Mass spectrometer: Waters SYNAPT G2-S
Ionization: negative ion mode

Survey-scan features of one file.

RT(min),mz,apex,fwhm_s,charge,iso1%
6.21,788.335,7.3e2,3,-,-
6.21,446.906,6.6e2,26,-,-
6.23,403.088,4.0e3,5,-,-
6.23,315.135,2.5e3,5,-,-
6.23,163.061,1.6e3,5,-,-
6.23,385.186,1.6e3,7,1,29
6.23,343.140,1.5e3,5,-,-
6.23,525.270,1.1e3,5,-,-
6.23,539.063,8.5e2,4,-,-
6.23,524.299,7.7e2,38,1,24
6.23,232.925,6.4e2,13,-,-
6.26,197.064,8.7e2,5,-,-
6.26,483.201,6.0e2,10,-,-
6.26,255.113,5.9e2,5,-,-
6.26,308.098,4.6e2,36,-,-
6.26,618.176,4.1e2,14,-,-
6.27,646.326,3.6e3,5,-,-
6.27,482.200,2.2e3,11,1,23
6.27,414.213,1.1e3,11,-,-
6.27,550.191,6.6e2,7,-,-
6.27,295.113,5.0e2,7,-,-
6.29,276.060,1.5e3,4,-,-
6.29,420.123,1.5e3,6,1,20
6.29,433.208,9.7e2,7,-,-
6.29,325.077,8.9e2,6,-,-
6.29,436.223,6.5e2,12,-,-
6.29,531.261,5.0e2,4,-,-
6.29,377.069,4.8e2,8,-,-
6.29,293.103,4.7e2,8,-,-
6.31,544.294,2.4e3,5,1,39
6.31,277.066,2.0e3,5,-,-
6.31,125.097,1.4e3,4,-,-
6.31,345.054,1.4e3,4,-,-
6.31,528.263,1.1e3,8,1,36
6.31,271.050,9.7e2,4,-,-
6.31,413.043,8.0e2,4,-,-
6.31,339.036,5.3e2,7,-,-
6.31,612.280,4.2e2,4,-,-
6.32,406.118,9.2e2,6,-,-
6.32,718.344,5.8e2,4,-,-
